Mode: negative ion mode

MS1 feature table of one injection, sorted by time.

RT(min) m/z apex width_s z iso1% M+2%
17.43 144.878 2.3e1 5 - - -
17.43 418.996 2.0e1 29 - - -
17.43 142.877 1.8e1 12 - - -
17.45 760.606 1.9e1 8 - - -
17.45 270.774 1.9e1 11 - - -
17.45 146.957 9.1e0 4 - - -
17.45 380.693 7.1e0 10 - - -
17.45 272.768 6.1e0 10 - - -
17.46 696.541 1.4e1 15 - - -
17.46 265.142 1.3e1 15 - - -
17.46 415.057 4.1e0 8 - - -
17.48 164.891 1.5e1 21 - - -
17.48 135.895 1.2e1 10 - - -
17.48 180.987 1.0e1 6 - - -
17.48 710.606 9.1e0 6 - - -
17.48 240.985 9.1e0 10 - - -
17.50 501.124 1.4e1 6 - - -
17.50 681.501 9.1e0 8 - - -
17.50 116.184 9.1e0 10 - - -
17.52 136.889 1.2e1 9 - - -
17.52 344.871 1.0e1 9 - - -
17.52 811.166 1.0e1 9 - - -
17.53 695.518 2.5e1 15 - - -
17.53 761.585 1.3e1 8 - - -
17.53 218.820 9.2e0 5 - - -
17.53 878.634 6.3e0 13 - - -
17.53 187.885 6.1e0 6 - - -
17.55 805.193 1.6e1 9 - - -
17.55 156.889 1.4e1 17 - - -
17.55 517.117 1.4e1 11 - - -
17.55 244.814 1.2e1 5 - - -
17.55 205.851 5.1e0 8 - - -
17.57 368.976 1.3e1 7 - - -
17.60 723.557 1.5e1 9 - - -
17.60 132.919 1.3e1 18 - - -
17.60 309.165 1.1e1 8 - - -
17.62 174.951 1.3e1 9 - - -
17.63 142.883 2.3e1 13 - - -
17.65 302.774 1.3e1 6 - - -
17.67 114.931 1.3e1 14 - - -
17.67 826.794 1.3e1 5 - - -
17.67 646.512 9.3e0 8 - - -
17.69 292.984 2.1e1 9 - - -
17.70 730.523 2.1e1 15 - - -
17.72 763.557 2.8e1 20 - - -
17.72 688.817 2.1e1 8 - - -
17.74 400.892 2.6e1 4 - - -
17.74 552.836 1.9e1 6 - - -
17.74 125.926 8.1e0 10 - - -
17.75 672.831 2.1e1 8 - - -
18.03 246.801 2.1e1 8 - - -
18.04 837.376 2.6e1 7 - - -
18.04 761.421 2.5e1 7 - - -
18.06 246.854 2.8e1 20 - - -
18.06 242.852 2.1e1 15 - - -
18.06 913.311 2.1e1 8 - - -
18.08 788.404 2.6e1 10 - - -
18.09 650.494 2.8e1 8 - - -
18.11 137.004 2.2e1 9 - - -
18.13 500.597 2.7e1 17 - - -
18.13 471.646 1.9e1 8 - - -
18.14 148.893 2.2e1 9 - - -
18.18 803.364 2.7e1 8 - - -
18.18 684.481 2.7e1 8 - - -
18.20 751.484 2.6e1 10 - - -
18.21 863.409 2.0e1 9 - - -
18.23 270.782 1.8e1 5 - - -
18.25 567.585 2.3e1 6 - - -
18.26 565.608 2.2e1 11 - - -
18.31 247.931 2.7e1 64 - - -
18.31 145.893 2.0e1 14 - - -
18.33 102.949 2.5e1 17 - - -
18.33 287.771 1.9e1 8 - - -
18.35 217.821 2.4e1 17 - - -
18.35 609.558 2.1e1 6 - - -
18.35 146.929 2.1e1 9 - - -
18.35 527.664 1.8e1 8 - - -
18.37 259.819 2.4e1 6 - - -
18.37 400.696 2.4e1 14 - - -
18.38 600.553 2.5e1 8 - - -
18.38 547.575 1.7e1 9 - - -
18.40 396.705 2.5e1 11 - - -
18.40 516.591 1.9e1 12 - - -
18.40 288.771 1.2e1 7 - - -
18.42 309.779 2.6e1 7 - - -
18.43 393.808 2.6e1 16 - - -
18.43 503.600 2.5e1 7 - - -
18.43 244.855 1.9e1 10 - - -
18.45 749.473 2.2e1 11 - - -
18.45 545.580 1.9e1 12 - - -
18.45 142.890 1.6e1 8 - - -
18.47 592.559 2.7e1 7 - - -
18.47 667.526 2.2e1 13 - - -
18.47 242.862 1.9e1 9 - - -
18.48 511.605 2.6e1 6 - - -
18.48 378.700 1.9e1 14 - - -
18.50 794.434 2.4e1 8 - - -
18.50 512.605 2.1e1 8 - - -
18.52 295.790 1.9e1 10 - - -
18.52 539.698 1.8e1 9 - - -
